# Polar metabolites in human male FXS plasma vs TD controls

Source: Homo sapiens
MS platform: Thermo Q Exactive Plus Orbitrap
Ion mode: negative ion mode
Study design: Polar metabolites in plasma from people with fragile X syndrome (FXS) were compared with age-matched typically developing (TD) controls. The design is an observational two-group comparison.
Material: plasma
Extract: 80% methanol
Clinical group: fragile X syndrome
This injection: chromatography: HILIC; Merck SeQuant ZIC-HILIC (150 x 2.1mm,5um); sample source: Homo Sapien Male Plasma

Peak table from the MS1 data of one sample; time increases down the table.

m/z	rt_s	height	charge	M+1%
171.067	812	6.3e5	1	11
130.040	812	6.0e5	-	-
108.019	812	5.9e5	-	-
105.045	812	5.8e5	-	-
159.067	812	5.8e5	-	-
175.062	812	5.3e5	-	-
124.051	812	5.1e5	-	-
150.066	812	4.8e5	-	-
110.035	812	4.7e5	-	-
93.008	812	4.7e5	-	-
186.078	812	4.4e5	-	-
147.067	812	4.4e5	-	-
162.066	812	4.0e5	-	-
125.035	812	3.8e5	-	-
187.062	812	3.8e5	-	-
189.078	812	3.4e5	-	-
160.051	812	3.4e5	-	-
119.024	812	3.3e5	-	-
173.046	812	3.3e5	-	-
172.062	812	3.2e5	-	-
202.073	812	3.1e5	-	-
146.035	812	3.1e5	-	-
198.078	812	3.0e5	-	-
144.056	812	2.9e5	-	-
177.077	812	2.8e5	-	-
116.024	812	2.7e5	-	-
164.046	812	2.6e5	-	-
201.078	812	2.6e5	-	-
146.071	812	2.6e5	-	-
152.046	812	2.5e5	-	-
173.082	812	2.4e5	-	-
190.073	812	2.3e5	-	-
158.046	812	2.3e5	-	-
135.055	812	2.2e5	-	-
214.073	812	2.2e5	-	-
166.061	812	2.2e5	-	-
123.019	812	2.1e5	-	-
184.062	812	2.1e5	-	-
120.019	812	2.0e5	-	-
150.030	812	2.0e5	-	-
210.078	812	1.8e5	-	-
174.066	812	1.8e5	-	-
188.057	812	1.8e5	-	-
108.056	812	1.7e5	-	-
228.089	812	1.7e5	-	-
213.089	812	1.7e5	-	-
147.030	812	1.6e5	-	-
191.057	812	1.6e5	-	-
178.061	812	1.6e5	-	-
134.071	812	1.6e5	-	-
183.067	812	1.5e5	-	-
135.067	812	1.5e5	-	-
135.019	812	1.5e5	-	-
200.057	812	1.5e5	-	-
205.073	812	1.5e5	-	-
156.056	812	1.4e5	-	-
196.062	812	1.4e5	-	-
162.078	812	1.4e5	-	-
140.045	812	1.4e5	-	-
119.060	812	1.3e5	-	-
89.013	812	1.3e5	-	-
212.094	812	1.3e5	-	-
158.035	812	1.3e5	-	-
199.062	812	1.3e5	-	-
203.057	812	1.2e5	-	-
176.057	812	1.2e5	-	-
176.046	812	1.2e5	-	-
199.073	812	1.2e5	-	-
169.051	812	1.2e5	-	-
203.093	812	1.2e5	-	-
177.041	812	1.2e5	-	-
158.071	812	1.1e5	-	-
185.046	812	1.1e5	-	-
96.055	812	1.1e5	-	-
191.093	812	1.1e5	-	-
104.024	812	1.1e5	-	-
79.956	812	1.1e5	-	-
142.040	812	1.1e5	-	-
98.035	812	1.0e5	-	-
162.030	812	1.0e5	-	-
165.077	812	1.0e5	-	-
149.035	812	9.9e4	-	-
172.051	812	9.7e4	-	-
123.030	812	9.6e4	-	-
212.057	812	9.5e4	-	-
170.046	812	9.4e4	-	-
176.082	812	8.8e4	-	-
217.073	812	8.7e4	-	-
100.003	812	8.6e4	-	-
182.046	812	8.5e4	-	-
190.062	812	8.3e4	-	-
144.019	812	7.8e4	-	-
155.045	812	7.6e4	-	-
153.030	812	7.6e4	-	-
126.030	812	7.5e4	-	-
188.093	812	7.3e4	-	-
166.050	812	6.8e4	-	-
141.066	812	6.7e4	-	-
164.057	812	6.5e4	-	-
215.093	812	6.4e4	-	-
204.089	814	1.4e5	-	-
94.983	814	1.3e5	-	-
226.073	814	1.2e5	-	-
115.029	814	8.3e4	-	-
252.100	814	6.8e4	-	-
94.976	818	1.7e5	-	-
172.949	818	8.2e4	-	-
172.965	823	6.8e4	-	-
89.036	825	1.2e5	-	-
94.976	830	1.4e5	-	-
133.051	831	3.9e5	-	-
172.949	831	9.2e4	-	-
133.051	836	4.8e5	1	6
172.051	836	8.0e4	-	-
76.003	836	7.8e4	-	-
135.970	836	7.2e4	-	-
94.040	836	6.5e4	-	-
94.992	838	5.6e5	-	-
94.976	844	1.6e5	-	-
172.950	844	1.0e5	-	-
94.970	844	6.6e4	-	-
155.036	844	6.5e4	-	-
133.051	846	4.2e5	-	-
169.051	846	8.2e4	-	-
137.046	846	7.8e4	-	-
118.004	846	6.9e4	-	-
170.046	846	6.5e4	-	-
165.019	846	6.4e4	-	-
94.982	847	1.6e5	-	-
172.949	850	8.9e4	-	-
134.960	850	6.7e4	-	-
172.965	853	8.5e4	-	-
94.970	853	6.9e4	-	-
172.949	854	9.6e4	-	-
76.003	856	8.5e4	-	-
104.024	856	7.0e4	-	-
97.003	856	6.9e4	-	-
177.041	856	6.8e4	-	-
155.036	856	6.7e4	-	-
170.082	856	6.5e4	-	-
133.051	857	4.2e5	-	-
132.019	857	8.5e4	-	-
217.073	857	7.8e4	-	-
176.082	857	7.1e4	-	-
182.046	857	6.7e4	-	-
172.051	857	6.7e4	-	-
172.950	859	9.7e4	-	-
169.051	859	6.9e4	-	-
135.011	862	8.2e4	-	-
94.988	863	6.6e4	-	-
133.051	865	3.4e5	-	-
94.983	865	1.2e5	-	-
137.046	866	7.8e4	-	-
172.965	866	7.7e4	-	-
95.012	866	6.9e4	-	-
94.976	867	1.4e5	-	-
94.992	869	6.7e5	-	-
133.051	869	3.8e5	-	-
172.950	870	1.0e5	-	-
94.984	870	8.4e4	-	-
185.046	870	7.0e4	-	-
170.046	870	6.7e4	-	-
133.051	876	3.8e5	1	8
101.005	876	8.2e4	-	-
172.051	880	7.2e4	-	-
94.992	882	6.8e5	-	-
133.051	883	2.8e5	-	-
94.976	883	1.3e5	-	-
175.954	888	7.1e4	-	-
94.976	894	1.5e5	-	-
89.036	895	9.1e4	-	-
118.050	896	6.5e4	-	-
147.030	898	1.1e5	-	-
172.965	898	8.6e4	-	-
123.030	898	6.9e4	-	-
133.051	899	4.4e5	-	-
209.934	899	6.9e4	-	-
199.073	899	6.6e4	-	-
94.992	901	7.2e5	-	-
172.965	905	7.6e4	-	-
172.949	907	9.3e4	-	-
95.012	907	7.5e4	-	-
104.024	907	7.5e4	-	-
167.057	907	6.6e4	-	-
76.003	908	7.6e4	-	-
212.057	908	6.4e4	-	-
218.068	909	7.0e4	-	-
94.976	911	1.3e5	-	-
172.965	914	7.3e4	-	-
155.036	917	7.3e4	-	-
76.003	918	1.1e5	-	-
165.041	918	8.6e4	-	-
172.965	920	7.4e4	-	-
172.949	924	8.6e4	-	-
76.003	927	8.0e4	-	-
72.992	927	7.0e4	-	-
219.088	927	6.8e4	-	-
131.034	928	6.7e5	-	-
147.030	928	1.5e5	-	-
84.019	928	9.3e4	-	-
